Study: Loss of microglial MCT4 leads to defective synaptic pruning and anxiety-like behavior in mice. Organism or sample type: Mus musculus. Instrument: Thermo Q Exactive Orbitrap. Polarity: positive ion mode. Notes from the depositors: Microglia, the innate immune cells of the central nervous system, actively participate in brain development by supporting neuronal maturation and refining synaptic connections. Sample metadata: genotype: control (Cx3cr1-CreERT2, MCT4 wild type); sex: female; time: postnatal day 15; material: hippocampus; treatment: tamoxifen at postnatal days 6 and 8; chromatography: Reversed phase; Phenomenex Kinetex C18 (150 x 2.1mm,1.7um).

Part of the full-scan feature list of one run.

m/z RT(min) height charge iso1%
85.029 1.28 2.9e4 - -
90.523 1.29 5.6e4 - -
111.522 1.29 5.1e4 - -
72.045 1.29 4.1e4 - -
127.039 1.29 2.8e4 - -
428.028 1.29 2.5e4 - -
182.978 1.29 6.8e4 - -
159.962 1.29 5.6e4 - -
100.051 1.29 4.1e4 - -
329.919 1.29 3.3e4 - -
212.001 1.29 3.2e4 - -
162.034 1.29 3.1e4 - -
113.096 1.30 3.2e4 - -
113.036 1.30 2.7e4 - -
91.025 1.31 9.4e4 - -
70.514 1.31 3.7e4 - -
154.942 1.31 2.8e4 - -
113.967 1.31 6.2e4 - -
81.014 1.31 4.5e4 - -
98.060 1.31 3.1e4 - -
90.008 1.33 9.5e4 - -
404.816 1.33 2.4e4 - -
138.055 1.33 2.4e4 - -
307.083 1.33 1.6e5 - -
172.952 1.33 5.9e4 - -
153.128 1.34 2.3e4 - -
307.585 1.35 3.6e4 - -
79.520 1.36 8.2e4 - -
125.972 1.36 4.1e4 - -
107.529 1.36 3.7e4 - -
83.536 1.36 3.3e4 - -
151.938 1.36 3.1e4 - -
122.019 1.36 3.0e4 - -
91.028 1.36 5.1e5 - -
129.979 1.36 3.3e5 - -
102.970 1.36 3.1e5 - -
162.968 1.36 2.7e5 - -
90.948 1.36 1.5e5 - -
90.008 1.36 1.1e5 - -
100.932 1.36 6.8e4 - -
104.523 1.36 5.6e4 - -
161.970 1.36 5.3e4 - -
253.909 1.36 5.0e4 - -
136.953 1.36 4.9e4 - -
187.126 1.36 4.8e4 - -
222.504 1.36 4.8e4 - -
100.014 1.36 4.4e4 - -
286.855 1.36 3.4e4 - -
135.970 1.36 3.2e4 - -
184.986 1.37 3.9e5 - -
200.972 1.37 3.5e5 - -
139.963 1.37 3.0e5 - -
84.960 1.37 2.7e5 - -
144.957 1.37 2.4e5 - -
120.981 1.37 2.1e5 - -
186.981 1.37 1.8e5 - -
108.958 1.37 1.3e5 - -
127.076 1.37 1.3e5 - -
162.008 1.37 1.0e5 - -
140.962 1.37 9.5e4 - -
135.003 1.37 9.0e4 - -
118.943 1.37 8.2e4 - -
177.980 1.37 8.1e4 - -
158.972 1.37 8.0e4 - -
116.972 1.37 6.5e4 - -
160.970 1.37 5.9e4 - -
303.058 1.37 5.9e4 - -
125.961 1.37 5.5e4 - -
139.048 1.37 5.0e4 - -
115.979 1.37 4.5e4 - -
118.978 1.37 4.0e4 - -
318.907 1.37 4.0e4 - -
199.076 1.37 3.9e4 - -
120.966 1.37 3.4e4 - -
303.884 1.37 3.3e4 - -
146.165 1.37 3.3e4 - -
231.971 1.37 3.3e4 - -
171.138 1.37 3.3e4 - -
391.284 1.37 3.1e4 - -
145.990 1.37 2.9e4 - -
227.164 1.37 2.9e4 - -
98.071 1.37 2.7e4 - -
118.050 1.37 2.5e4 - -
182.977 1.37 7.9e4 - -
170.958 1.37 6.0e4 - -
316.914 1.37 4.7e4 - -
232.928 1.37 4.0e4 - -
85.028 1.37 3.8e4 - -
119.037 1.37 3.6e4 - -
94.546 1.37 3.1e4 - -
111.055 1.37 2.9e4 - -
98.961 1.37 2.8e4 - -
182.962 1.37 2.5e4 - -
195.099 1.38 3.4e4 - -
199.999 1.38 4.0e4 - -
158.012 1.38 3.8e4 - -
197.117 1.38 3.6e4 - -
212.001 1.38 3.6e4 - -
266.011 1.38 3.3e4 - -
204.919 1.38 3.1e4 - -
249.970 1.38 3.1e4 - -
434.852 1.38 3.0e4 - -
135.946 1.39 4.0e4 - -
100.033 1.40 1.7e5 - -
73.065 1.40 1.4e5 - -
85.065 1.40 8.9e4 - -
149.060 1.40 3.5e4 - -
172.996 1.40 2.8e4 - -
99.512 1.40 5.3e5 - -
115.964 1.40 2.0e5 - -
126.972 1.40 1.7e5 - -
248.901 1.40 9.8e4 - -
305.098 1.40 6.5e4 - -
107.950 1.40 4.8e4 - -
322.077 1.40 4.2e4 - -
154.942 1.40 3.8e4 - -
242.982 1.40 2.8e4 - -
214.918 1.40 2.8e4 - -
118.065 1.40 2.7e4 - -
83.038 1.41 4.0e4 - -
100.039 1.41 3.8e4 - -
227.128 1.41 3.7e4 - -
138.055 1.41 2.9e4 - -
151.076 1.41 2.8e4 - -
87.004 1.42 3.0e5 - -
327.080 1.42 3.5e4 - -
137.060 1.42 2.7e4 - -
83.536 1.43 3.8e4 - -
162.034 1.43 2.4e4 - -
294.000 1.43 4.3e4 - -
124.087 1.43 2.8e4 - -
98.060 1.43 2.6e4 - -
140.002 1.44 5.6e4 - -
296.971 1.44 4.9e4 - -
97.076 1.44 4.5e4 - -
193.989 1.44 4.0e4 - -
195.099 1.44 3.7e4 - -
182.996 1.44 3.6e4 - -
225.132 1.44 2.8e4 - -
136.112 1.44 2.7e4 - -
101.528 1.44 6.4e4 - -
105.520 1.44 4.3e4 - -
145.086 1.45 3.3e4 - -
173.030 1.45 3.0e4 - -
145.990 1.45 2.8e4 - -
125.082 1.45 2.6e4 - -
260.010 1.45 2.5e4 - -
79.498 1.45 4.5e4 - -
217.105 1.45 2.8e4 - -
98.509 1.46 1.1e5 - -
101.509 1.46 3.2e4 - -
269.921 1.46 3.1e4 - -
97.065 1.47 5.4e4 - -
608.088 1.47 3.3e4 - -
182.962 1.47 3.0e4 - -
212.000 1.47 2.9e4 - -
118.968 1.48 6.3e4 - -
199.999 1.48 4.4e4 - -
138.991 1.48 4.1e4 - -
103.037 1.48 3.8e4 - -
235.960 1.48 3.6e4 - -
241.998 1.48 3.5e4 - -
187.133 1.48 3.5e4 - -
143.011 1.48 3.4e4 - -
142.087 1.48 3.2e4 - -
151.938 1.48 3.1e4 - -
189.980 1.48 3.1e4 - -
128.971 1.48 3.0e4 - -
144.066 1.48 2.9e4 - -
236.907 1.48 3.1e5 - -
115.964 1.48 2.2e5 - -
298.877 1.48 1.8e5 - -
128.020 1.48 5.8e4 - -
111.023 1.48 5.0e4 - -
141.953 1.48 4.7e4 - -
154.999 1.48 4.1e4 - -
209.154 1.48 3.6e4 - -
117.028 1.48 3.4e4 - -
83.064 1.48 3.2e4 - -
173.079 1.48 3.2e4 - -
136.953 1.48 2.6e4 - -
90.008 1.49 1.5e5 - -
111.522 1.49 5.7e4 - -
253.910 1.49 5.6e4 - -
209.970 1.49 4.3e4 - -
111.081 1.49 3.9e4 - -
226.016 1.49 3.5e4 - -
316.914 1.49 3.2e4 - -
288.891 1.49 3.2e4 - -
158.013 1.49 3.2e4 - -
98.060 1.49 2.6e4 - -
327.881 1.49 4.3e4 - -
118.050 1.49 2.8e4 - -
87.055 1.49 2.6e4 - -
204.919 1.50 3.4e4 - -
199.001 1.50 3.3e4 - -
135.970 1.50 3.1e4 - -
227.164 1.50 2.8e4 - -
100.513 1.51 9.4e4 - -
131.979 1.51 2.8e4 - -
132.066 1.52 3.1e4 - -
249.970 1.52 4.8e4 - -
315.942 1.52 4.5e4 - -
180.045 1.52 4.5e4 - -
187.960 1.52 3.5e4 - -
143.959 1.52 3.1e4 - -
269.284 1.52 3.0e4 - -
103.956 1.52 3.0e4 - -
138.055 1.52 2.8e4 - -
90.008 1.53 1.6e5 - -
101.509 1.53 3.8e4 - -
287.889 1.54 4.4e5 1 9
81.070 1.54 8.5e4 - -
183.982 1.54 5.2e4 - -
112.956 1.54 3.7e4 - -
208.944 1.54 3.6e4 - -
123.965 1.54 3.6e4 - -
165.091 1.54 2.8e4 - -
209.946 1.55 3.7e5 - -
155.974 1.55 2.8e5 - -
242.100 1.55 1.1e5 - -
168.920 1.55 1.0e5 - -
160.973 1.55 1.0e5 - -
146.961 1.55 1.0e5 - -
289.927 1.55 9.9e4 - -
277.965 1.55 7.6e4 - -
183.138 1.55 4.4e4 - -
286.855 1.55 4.2e4 - -
174.977 1.55 4.0e4 - -
119.001 1.55 3.9e4 - -
112.520 1.55 3.8e4 - -
269.921 1.55 3.7e4 - -
242.873 1.55 3.7e4 - -
263.899 1.55 3.6e4 - -
137.000 1.55 3.5e4 - -
94.546 1.55 3.3e4 - -
319.114 1.55 3.2e4 - -
158.036 1.55 3.1e4 - -
234.170 1.55 2.9e4 - -
330.916 1.55 2.8e4 - -
197.117 1.55 2.6e4 - -
114.964 1.55 2.6e5 - -
304.892 1.55 2.5e5 - -
236.939 1.55 2.1e5 - -
276.897 1.55 2.0e5 - -
157.974 1.55 1.7e5 - -
156.966 1.55 1.4e5 - -
305.900 1.55 9.3e4 - -
290.887 1.55 6.6e4 - -
190.993 1.55 4.2e4 - -
316.914 1.55 3.7e4 - -
234.927 1.55 3.1e4 - -
300.920 1.55 3.1e4 - -
98.961 1.55 2.9e4 - -
154.486 1.55 2.9e4 - -
217.998 1.55 2.8e4 - -
246.862 1.55 2.6e4 - -
114.972 1.56 2.3e5 - -
113.036 1.56 5.0e4 - -
200.991 1.56 4.0e4 - -
130.967 1.56 3.8e5 - -
111.023 1.56 4.9e4 - -
88.503 1.56 3.1e4 - -
128.971 1.56 3.0e4 - -
138.055 1.56 2.2e4 - -
77.999 1.57 4.5e5 - -
143.071 1.57 7.6e4 - -
126.956 1.57 7.4e4 - -
84.081 1.57 6.8e4 - -
214.988 1.57 4.3e4 - -
100.014 1.57 3.7e4 - -
269.247 1.57 2.8e4 - -
380.887 1.57 2.5e4 - -
129.091 1.57 4.3e4 - -
170.981 1.57 3.5e4 - -
83.536 1.57 3.5e4 - -
150.014 1.57 3.3e4 - -
269.284 1.57 3.3e4 - -
98.060 1.58 3.1e4 - -
90.008 1.59 1.3e5 - -
103.050 1.59 1.1e5 - -
102.037 1.59 3.9e4 - -
81.014 1.59 3.4e4 - -
77.001 1.59 3.1e4 - -
176.972 1.60 5.4e5 - -
148.977 1.60 5.2e5 - -
204.967 1.60 8.8e4 - -
254.949 1.60 8.4e4 - -
299.913 1.60 5.1e4 - -
404.816 1.60 4.6e4 - -
173.117 1.60 4.4e4 - -
139.112 1.60 4.3e4 - -
212.001 1.60 4.0e4 - -
136.112 1.60 3.5e4 - -
69.070 1.60 3.4e4 - -
115.968 1.60 3.2e4 - -
382.837 1.60 5.5e4 - -
326.873 1.60 5.1e4 - -
303.884 1.60 4.6e4 - -
318.907 1.60 4.3e4 - -
104.107 1.61 9.1e4 - -
314.850 1.61 8.3e4 - -
151.076 1.61 3.2e4 - -
234.928 1.61 3.2e4 - -
302.897 1.61 3.1e4 - -
98.071 1.61 2.8e4 - -
307.083 1.61 1.1e5 - -
117.935 1.61 4.2e4 - -
72.937 1.62 1.8e5 - -
98.509 1.62 1.0e5 - -
167.982 1.62 3.3e4 - -
221.121 1.63 5.7e4 - -
118.978 1.63 3.4e4 - -
100.014 1.63 3.4e4 - -
246.862 1.63 2.5e4 - -
308.091 1.64 8.5e4 - -
143.107 1.64 4.0e4 - -
131.969 1.64 2.8e4 - -
151.938 1.64 2.7e4 - -
224.128 1.64 3.5e5 1 12
142.962 1.64 1.5e5 - -
98.515 1.64 9.3e4 - -
315.064 1.64 4.0e4 - -
125.082 1.64 3.3e4 - -
129.066 1.64 3.0e4 - -
202.107 1.64 2.7e4 - -
136.953 1.64 2.7e4 - -
108.518 1.65 6.7e4 - -
198.038 1.65 6.4e4 - -
145.086 1.65 2.9e4 - -
215.016 1.66 3.7e4 - -
100.014 1.66 3.1e4 - -
305.098 1.67 2.5e5 - -
176.056 1.67 1.0e5 - -
327.080 1.67 7.1e4 - -
107.517 1.67 5.3e4 - -
344.059 1.67 4.5e4 - -
186.008 1.67 3.7e4 - -
142.991 1.67 3.3e4 - -
214.988 1.67 2.9e4 - -
84.056 1.67 1.4e5 - -
90.008 1.67 1.3e5 - -
322.077 1.67 1.3e5 - -
155.071 1.67 4.9e4 - -
200.526 1.67 4.8e4 - -
112.520 1.67 3.9e4 - -
101.509 1.67 3.5e4 - -
211.132 1.67 3.2e4 - -
608.088 1.67 3.1e4 - -
170.985 1.68 2.9e5 - -
384.115 1.68 9.7e4 - -
285.893 1.68 8.3e4 - -
113.968 1.68 7.9e4 - -
135.044 1.68 6.1e4 - -
140.068 1.68 5.2e4 - -
358.875 1.68 3.7e4 - -
145.990 1.68 3.4e4 - -
101.984 1.68 3.4e4 - -
188.979 1.68 2.9e4 - -
144.066 1.68 2.6e4 - -
113.007 1.68 2.5e4 - -
115.964 1.68 1.9e5 - -
247.167 1.68 1.2e5 - -
113.960 1.68 1.1e5 - -
146.165 1.68 5.4e4 - -
173.078 1.68 5.1e4 - -
100.039 1.68 3.5e4 - -
70.065 1.68 2.9e4 - -
98.060 1.68 2.7e4 - -
208.133 1.69 3.4e5 - -
112.967 1.69 1.5e5 - -
130.978 1.69 5.2e4 - -
125.972 1.69 3.4e4 - -
152.071 1.69 3.2e4 - -
123.041 1.70 2.0e5 - -
110.016 1.70 1.6e5 - -
189.124 1.70 1.4e5 - -
100.112 1.70 5.1e4 - -
138.055 1.70 3.4e4 - -
182.962 1.70 3.1e4 - -
157.083 1.70 1.2e5 - -
111.023 1.70 9.4e4 - -
123.092 1.70 4.2e4 - -
132.066 1.70 3.1e4 - -
167.982 1.70 3.0e4 - -
141.051 1.70 2.6e4 - -
232.154 1.71 4.7e5 - -
256.175 1.71 3.9e5 - -
261.131 1.71 3.4e5 - -
136.062 1.71 1.9e5 - -
154.486 1.71 3.8e4 - -
229.155 1.71 3.8e5 - -
275.110 1.71 2.0e5 - -
270.155 1.71 1.1e5 - -
146.060 1.72 5.2e5 - -
118.065 1.72 1.7e5 - -
261.144 1.72 1.4e5 - -
184.123 1.72 1.4e5 - -
86.097 1.72 4.7e4 - -
151.097 1.72 3.5e4 - -
